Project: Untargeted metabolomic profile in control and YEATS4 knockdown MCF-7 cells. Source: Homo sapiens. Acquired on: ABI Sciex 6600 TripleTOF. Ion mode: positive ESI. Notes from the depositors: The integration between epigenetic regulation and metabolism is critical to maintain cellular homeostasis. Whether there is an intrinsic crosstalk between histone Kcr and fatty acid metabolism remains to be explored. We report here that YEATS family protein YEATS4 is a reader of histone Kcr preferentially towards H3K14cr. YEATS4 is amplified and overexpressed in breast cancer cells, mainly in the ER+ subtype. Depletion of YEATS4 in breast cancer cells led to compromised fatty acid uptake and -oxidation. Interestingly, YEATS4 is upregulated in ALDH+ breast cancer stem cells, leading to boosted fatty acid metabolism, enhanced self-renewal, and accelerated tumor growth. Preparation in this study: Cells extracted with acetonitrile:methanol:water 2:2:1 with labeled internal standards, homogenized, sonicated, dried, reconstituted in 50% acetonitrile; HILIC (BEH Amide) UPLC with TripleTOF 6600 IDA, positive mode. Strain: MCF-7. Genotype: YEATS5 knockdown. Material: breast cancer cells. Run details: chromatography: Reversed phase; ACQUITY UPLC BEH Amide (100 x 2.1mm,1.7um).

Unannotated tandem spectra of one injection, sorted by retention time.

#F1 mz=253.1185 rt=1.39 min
mz | rel_int
57.0352 | 0.34
69.0469 | 0.85
81.0452 | 0.68
102.0718 | 0.51
123.0438 | 0.51
145.0855 | 0.68
157.0801 | 1.00
185.0779 | 0.51
197.0762 | 0.51
226.1042 | 0.51

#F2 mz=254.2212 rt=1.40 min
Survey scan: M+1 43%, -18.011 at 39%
mz | rel_int
59.0512 | 0.50
62.9105 | 0.25
73.0301 | 0.50
81.0730 | 0.50
87.0495 | 1.00
137.0985 | 0.75
141.0579 | 0.75
145.0821 | 0.75
186.0811 | 0.50
198.1272 | 0.50

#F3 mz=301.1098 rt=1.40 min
mz | rel_int
63.0075 | 0.06
77.0249 | 0.06
89.0619 | 0.06
97.0312 | 0.06
136.0654 | 0.92
137.0639 | 1.00
138.0694 | 0.06
150.0636 | 0.06
241.1649 | 0.06
253.2821 | 0.06

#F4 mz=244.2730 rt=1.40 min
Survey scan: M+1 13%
mz | rel_int
43.0544 | 0.14
44.0505 | 0.14
57.0702 | 1.00
62.0607 | 0.37
71.0879 | 0.27
74.0255 | 0.07
85.1028 | 0.14
130.0691 | 0.63
143.0663 | 0.07
244.2762 | 0.14

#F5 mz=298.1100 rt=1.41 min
mz | rel_int
61.0122 | 0.04
75.0276 | 0.02
97.0312 | 0.01
136.0671 | 1.00

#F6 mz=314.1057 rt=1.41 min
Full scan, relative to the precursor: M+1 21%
mz | rel_int
61.0122 | 0.03
69.0353 | 0.02
70.0678 | 0.04
75.0276 | 0.04
97.0298 | 0.11
119.0363 | 0.02
136.0671 | 1.00
137.0689 | 0.02
164.0641 | 0.02
178.0808 | 0.02

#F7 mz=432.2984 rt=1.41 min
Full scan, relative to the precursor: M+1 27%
mz | rel_int
45.0363 | 0.15
87.0482 | 0.05
89.0619 | 1.00
131.0728 | 0.05
133.0885 | 0.62
150.0740 | 0.04
175.1002 | 0.04
177.1200 | 0.13
221.1445 | 0.05
415.2668 | 0.07

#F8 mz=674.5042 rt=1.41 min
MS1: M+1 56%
mz | rel_int
97.0810 | 0.06
118.8723 | 0.06
124.9891 | 0.06
133.0885 | 0.19
150.9619 | 0.06
160.8043 | 0.06
184.0774 | 1.00
458.2042 | 0.13
533.4942 | 0.19
593.9957 | 0.13

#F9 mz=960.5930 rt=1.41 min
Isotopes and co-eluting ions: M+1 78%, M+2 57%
mz | rel_int
102.9525 | 0.07
114.8690 | 0.07
184.0755 | 0.22
213.7978 | 0.07
278.0230 | 0.07
288.2526 | 0.07
298.1039 | 1.00
674.5106 | 0.14
821.9937 | 0.14
960.5848 | 0.22

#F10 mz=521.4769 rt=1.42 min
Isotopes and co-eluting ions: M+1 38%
mz | rel_int
71.0879 | 0.20
95.0877 | 0.16
109.1021 | 0.20
121.1059 | 0.23
123.1186 | 0.16
211.2184 | 0.20
233.1724 | 0.29
261.1639 | 0.16
367.3367 | 0.16
521.4839 | 1.00

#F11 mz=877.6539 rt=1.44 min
mz | rel_int
86.0988 | 0.03
116.9874 | 0.03
184.0773 | 1.00
185.0855 | 0.03
384.9429 | 0.03
678.5312 | 0.90
804.5793 | 0.06
820.5715 | 0.04
847.6022 | 0.04
859.5958 | 0.07

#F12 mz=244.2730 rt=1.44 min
mz | rel_int
41.0406 | 0.12
43.0553 | 0.42
44.0505 | 0.27
57.0702 | 1.00
62.0606 | 0.48
71.0855 | 0.53
74.0242 | 0.05
85.1041 | 0.29
130.0690 | 0.28
244.2695 | 0.11

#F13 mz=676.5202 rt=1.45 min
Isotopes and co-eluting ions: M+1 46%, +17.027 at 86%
mz | rel_int
86.0988 | 0.03
184.0773 | 1.00
535.4824 | 0.02
676.5229 | 0.36

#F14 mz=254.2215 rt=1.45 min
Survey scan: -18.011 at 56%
mz | rel_int
45.0354 | 0.40
59.0502 | 0.40
87.0456 | 1.00
89.0673 | 0.40
103.0624 | 0.21
104.9428 | 0.21
135.0918 | 0.40
149.1218 | 0.40
186.0793 | 0.40
220.1342 | 0.40

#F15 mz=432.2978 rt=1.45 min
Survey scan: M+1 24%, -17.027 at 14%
mz | rel_int
45.0344 | 0.27
73.0637 | 0.03
87.0443 | 0.04
89.0620 | 1.00
133.0885 | 0.80
175.1040 | 0.03
177.1164 | 0.22
184.0775 | 0.04
221.1488 | 0.04
415.2670 | 0.07

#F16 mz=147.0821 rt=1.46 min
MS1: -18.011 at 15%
mz | rel_int
43.0194 | 0.17
44.0505 | 0.09
59.0135 | 0.04
60.0457 | 0.32
64.9285 | 0.09
70.0291 | 0.33
85.0303 | 0.04
87.0548 | 0.04
88.0410 | 1.00
102.0562 | 0.10

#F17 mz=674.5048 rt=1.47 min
mz | rel_int
86.9879 | 0.04
88.0384 | 0.09
102.0562 | 0.04
133.0950 | 0.04
184.0795 | 1.00
244.7224 | 0.04
250.8480 | 0.04
494.5056 | 0.09
533.4913 | 0.17
674.5110 | 0.35

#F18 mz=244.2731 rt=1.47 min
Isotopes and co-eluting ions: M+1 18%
mz | rel_int
41.0406 | 0.17
43.0544 | 0.36
44.0505 | 0.49
57.0713 | 1.00
62.0618 | 0.52
71.0880 | 0.76
74.0279 | 0.04
85.1042 | 0.18
130.0708 | 0.36
144.0717 | 0.04

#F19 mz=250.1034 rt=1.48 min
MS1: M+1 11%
mz | rel_int
67.0196 | 0.02
97.0312 | 0.01
119.0379 | 0.02
136.0655 | 1.00

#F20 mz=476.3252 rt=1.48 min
mz | rel_int
45.0354 | 0.12
88.0766 | 0.08
89.0606 | 0.81
119.0425 | 0.08
131.0729 | 0.08
133.0885 | 0.61
136.0655 | 1.00
177.1164 | 0.27
221.1446 | 0.08
459.3001 | 0.12

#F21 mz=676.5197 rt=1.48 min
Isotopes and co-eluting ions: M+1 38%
mz | rel_int
125.0049 | 0.01
184.0814 | 1.00
535.4829 | 0.02
676.5200 | 0.40

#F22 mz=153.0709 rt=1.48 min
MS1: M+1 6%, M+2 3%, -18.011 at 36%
mz | rel_int
44.0151 | 0.04
53.0385 | 0.03
65.0395 | 0.09
66.0361 | 0.02
80.0513 | 0.41
90.0341 | 0.03
92.0509 | 0.07
107.0640 | 1.00
108.0449 | 0.03
135.0592 | 0.12

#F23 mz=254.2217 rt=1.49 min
mz | rel_int
45.0344 | 0.19
65.0395 | 0.25
69.0703 | 0.13
79.0560 | 0.13
80.0501 | 0.25
87.0469 | 0.13
107.0625 | 1.00
114.0932 | 0.13
130.0692 | 0.13
135.0592 | 0.13

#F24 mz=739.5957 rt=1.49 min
mz | rel_int
184.0795 | 0.39
203.1938 | 0.01
311.2741 | 0.03
312.2741 | 0.03
313.2833 | 0.01
330.2936 | 0.01
361.2801 | 0.01
597.5017 | 0.06
598.5190 | 1.00
678.5429 | 0.23

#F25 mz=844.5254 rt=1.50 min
mz | rel_int
51.0776 | 0.16
177.0062 | 0.10
177.1820 | 0.10
184.0797 | 0.90
218.1145 | 0.10
457.2278 | 0.16
702.6148 | 0.16
703.5837 | 1.00
785.4894 | 0.86
826.5828 | 0.20

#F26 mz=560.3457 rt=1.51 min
mz | rel_int
87.0444 | 0.27
89.0647 | 0.70
99.0491 | 0.45
133.0919 | 0.45
155.0753 | 0.35
173.0849 | 0.27
258.1458 | 0.27
388.3150 | 0.88
455.2616 | 0.35
543.3269 | 1.00

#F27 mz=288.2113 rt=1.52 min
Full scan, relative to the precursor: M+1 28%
mz | rel_int
61.0288 | 0.37
67.0634 | 0.24
87.0286 | 0.48
88.0767 | 0.48
106.0891 | 1.00
109.1067 | 0.61
184.2169 | 0.48
199.1575 | 0.37
242.2074 | 0.37
259.1288 | 0.37

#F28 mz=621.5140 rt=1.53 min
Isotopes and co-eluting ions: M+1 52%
mz | rel_int
55.0542 | 0.08
81.0706 | 0.08
89.0660 | 0.08
105.0682 | 0.08
117.0712 | 0.08
119.0870 | 0.13
121.1015 | 0.08
135.1230 | 0.08
184.0815 | 0.21
621.5073 | 1.00

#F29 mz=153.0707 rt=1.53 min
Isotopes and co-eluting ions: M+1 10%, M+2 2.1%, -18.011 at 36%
mz | rel_int
44.0142 | 0.04
53.0396 | 0.02
65.0395 | 0.09
80.0514 | 0.38
90.0342 | 0.02
92.0509 | 0.05
107.0641 | 1.00
108.0450 | 0.03
135.0593 | 0.10

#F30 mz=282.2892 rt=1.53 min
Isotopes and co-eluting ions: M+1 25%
mz | rel_int
57.0703 | 0.11
80.0514 | 0.34
81.0756 | 0.19
107.0655 | 1.00
123.0798 | 0.11
124.0844 | 0.11
135.0576 | 0.19
136.0672 | 0.11
151.0312 | 0.11
223.9815 | 0.15

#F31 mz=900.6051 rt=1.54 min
mz | rel_int
184.0853 | 0.39
548.0804 | 0.26
601.5385 | 0.39
603.5393 | 0.26
625.5534 | 0.26
773.2676 | 0.26
845.6041 | 0.51
882.5926 | 0.39
883.5949 | 0.26
900.6117 | 1.00

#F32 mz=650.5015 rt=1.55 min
mz | rel_int
89.0620 | 0.06
133.0886 | 0.04
157.0944 | 0.02
158.1053 | 0.02
184.0796 | 1.00
231.2260 | 0.04
248.2573 | 0.04
258.0688 | 0.04
359.4076 | 0.04
509.4747 | 0.06

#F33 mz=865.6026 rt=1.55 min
mz | rel_int
86.0989 | 0.11
184.0815 | 1.00
185.0820 | 0.22
186.0890 | 0.11
426.3577 | 0.11
646.8926 | 0.11
663.4757 | 0.11
780.5890 | 0.17
785.6387 | 0.11
808.6200 | 0.17

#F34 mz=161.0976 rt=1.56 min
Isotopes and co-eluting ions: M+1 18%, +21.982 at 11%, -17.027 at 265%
mz | rel_int
41.0398 | 0.06
56.0525 | 0.09
84.0459 | 1.00
116.0730 | 0.01

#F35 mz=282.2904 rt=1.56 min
mz | rel_int
55.0585 | 0.15
56.0504 | 0.15
57.0343 | 0.15
59.0525 | 0.22
67.0589 | 0.22
69.0728 | 0.15
81.0720 | 0.22
84.0472 | 1.00
87.0471 | 0.15
264.2901 | 0.22

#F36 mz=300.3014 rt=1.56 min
mz | rel_int
57.0714 | 0.03
63.0077 | 0.05
69.0705 | 0.03
83.0888 | 0.03
95.0880 | 0.03
136.0642 | 1.00
137.0660 | 0.08
252.2796 | 0.06
264.2718 | 0.06
282.2909 | 0.08

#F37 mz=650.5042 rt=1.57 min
mz | rel_int
69.0717 | 0.05
81.0707 | 0.05
97.1049 | 0.05
136.0691 | 0.07
184.0799 | 1.00
207.7874 | 0.05
252.2818 | 0.05
330.2306 | 0.05
356.7700 | 0.05
509.4724 | 0.10

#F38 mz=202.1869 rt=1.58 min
mz | rel_int
44.0497 | 0.14
57.0725 | 0.12
58.0663 | 0.04
62.0608 | 0.44
67.0543 | 0.04
81.0719 | 0.06
84.0832 | 0.17
85.0680 | 0.24
102.0933 | 1.00
143.0649 | 0.05

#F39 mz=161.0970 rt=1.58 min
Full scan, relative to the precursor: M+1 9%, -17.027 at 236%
mz | rel_int
41.0398 | 0.05
56.0504 | 0.11
84.0458 | 1.00
116.0714 | 0.01
144.0669 | 0.02

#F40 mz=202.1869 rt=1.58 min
mz | rel_int
41.0389 | 0.06
43.0186 | 0.06
44.0506 | 0.08
57.0725 | 0.06
58.0652 | 0.06
62.0619 | 0.52
81.0694 | 0.08
84.0819 | 0.29
85.0642 | 0.25
102.0933 | 1.00

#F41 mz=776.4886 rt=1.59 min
mz | rel_int
77.1102 | 0.03
86.0991 | 0.06
125.0020 | 0.03
184.0779 | 1.00
185.0822 | 0.13
186.0892 | 0.06
593.4869 | 0.04
635.5234 | 0.46
717.4709 | 0.14
758.5784 | 0.06

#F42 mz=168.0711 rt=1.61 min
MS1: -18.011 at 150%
mz | rel_int
45.0335 | 0.06
65.0407 | 0.05
67.0542 | 0.37
77.0411 | 0.09
93.0582 | 0.05
94.0683 | 1.00
106.0689 | 0.17
122.0638 | 0.69
148.0444 | 0.05
150.0604 | 0.85

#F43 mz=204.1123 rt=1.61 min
mz | rel_int
55.0553 | 0.17
57.0331 | 0.17
58.9963 | 0.26
94.0669 | 0.35
100.1135 | 0.35
130.0725 | 0.26
131.0714 | 0.35
132.0482 | 0.61
133.0530 | 1.00
150.0639 | 0.26

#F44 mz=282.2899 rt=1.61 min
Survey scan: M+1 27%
mz | rel_int
55.0574 | 0.50
67.0554 | 0.50
73.0278 | 0.50
87.0431 | 0.50
100.0797 | 0.50
136.0689 | 1.00
182.1247 | 0.50
208.1398 | 0.50
220.1720 | 0.50
223.9837 | 0.50

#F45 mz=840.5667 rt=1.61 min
mz | rel_int
160.1227 | 0.11
184.0815 | 1.00
209.8037 | 0.11
262.0577 | 0.11
319.8322 | 0.11
397.9926 | 0.11
400.3484 | 0.11
699.5708 | 0.17
760.6035 | 0.17
822.5874 | 0.17

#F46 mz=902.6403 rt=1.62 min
mz | rel_int
99.1344 | 0.40
162.0080 | 0.40
170.8402 | 0.40
184.0739 | 0.60
525.8264 | 0.40
603.5602 | 0.40
728.6790 | 0.40
840.6382 | 0.60
847.6245 | 1.00
902.6503 | 1.00

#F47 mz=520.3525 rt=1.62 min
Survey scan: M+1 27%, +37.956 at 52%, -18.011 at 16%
mz | rel_int
45.0345 | 0.33
77.9157 | 0.06
87.0457 | 0.11
89.0607 | 1.00
131.0730 | 0.08
133.0903 | 0.86
175.1005 | 0.08
177.1184 | 0.30
221.1428 | 0.08
503.3206 | 0.23

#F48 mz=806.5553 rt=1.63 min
mz | rel_int
86.0990 | 0.02
184.0796 | 1.00
185.0801 | 0.01
747.5210 | 0.01

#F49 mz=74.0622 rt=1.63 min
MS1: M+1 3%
mz | rel_int
42.0342 | 0.35
43.0185 | 0.50
44.0506 | 0.24
45.0345 | 0.47
46.0655 | 0.12
53.0161 | 0.08
56.0514 | 0.90
57.0342 | 1.00
59.0384 | 0.16
74.0618 | 0.14

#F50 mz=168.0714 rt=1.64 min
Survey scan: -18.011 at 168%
mz | rel_int
41.0388 | 0.04
53.0396 | 0.08
65.0395 | 0.07
67.0554 | 0.41
77.0411 | 0.07
79.0561 | 0.05
94.0669 | 1.00
106.0660 | 0.16
122.0638 | 0.57
150.0587 | 0.90

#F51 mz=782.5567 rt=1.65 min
mz | rel_int
86.0977 | 0.01
184.0796 | 1.00
185.0839 | 0.02

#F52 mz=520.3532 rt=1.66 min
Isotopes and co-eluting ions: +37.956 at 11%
mz | rel_int
45.0335 | 0.20
87.0482 | 0.04
89.0606 | 0.61
133.0885 | 1.00
175.1003 | 0.05
177.1182 | 0.43
221.1467 | 0.11
265.1744 | 0.08
309.2072 | 0.07
503.3200 | 0.18

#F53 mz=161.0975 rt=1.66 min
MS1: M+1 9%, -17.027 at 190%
mz | rel_int
41.0397 | 0.05
56.0503 | 0.13
84.0470 | 1.00
144.0683 | 0.02

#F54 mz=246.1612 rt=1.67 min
mz | rel_int
58.9973 | 1.00
67.0564 | 0.42
69.0703 | 0.81
76.0242 | 0.34
81.0743 | 0.91
84.0444 | 0.89
87.0272 | 0.61
136.0639 | 0.34
142.1601 | 0.88
200.1542 | 0.42

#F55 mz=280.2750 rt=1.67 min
mz | rel_int
55.0552 | 0.04
57.0713 | 0.26
58.0726 | 0.05
59.0502 | 0.04
65.0395 | 0.04
101.0662 | 0.05
149.0291 | 1.00
150.0327 | 0.99
201.0499 | 0.10
202.0595 | 0.11

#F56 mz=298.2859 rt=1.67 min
mz | rel_int
61.0112 | 0.03
75.0264 | 0.02
97.0312 | 0.01
136.0655 | 1.00
145.0365 | 0.01

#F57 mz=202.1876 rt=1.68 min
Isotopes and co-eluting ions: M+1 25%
mz | rel_int
44.0487 | 0.10
57.0714 | 0.11
62.0608 | 0.45
81.0744 | 0.07
84.0818 | 0.17
85.0667 | 0.23
102.0946 | 1.00
123.1204 | 0.05
138.0581 | 0.12
202.1896 | 0.09

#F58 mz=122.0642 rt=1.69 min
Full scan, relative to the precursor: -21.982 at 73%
mz | rel_int
42.0352 | 0.33
54.0350 | 0.33
57.0331 | 0.33
77.0398 | 0.33
79.0561 | 0.43
81.0719 | 0.33
93.0569 | 0.33
95.0646 | 1.00
106.0660 | 0.43
107.0757 | 0.60

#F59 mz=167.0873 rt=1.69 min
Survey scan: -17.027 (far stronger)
mz | rel_int
65.0395 | 0.10
67.0565 | 0.41
77.0398 | 0.21
80.0527 | 0.15
94.0669 | 1.00
106.0689 | 0.16
121.0814 | 0.10
122.0654 | 0.80
149.0756 | 0.23
150.0587 | 0.65

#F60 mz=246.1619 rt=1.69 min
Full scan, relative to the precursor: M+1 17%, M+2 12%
mz | rel_int
55.0553 | 0.41
58.9952 | 0.79
67.0554 | 0.48
69.0716 | 0.91
76.0219 | 0.33
81.0719 | 0.69
83.0886 | 0.55
86.9946 | 0.71
116.0547 | 0.48
142.1636 | 1.00
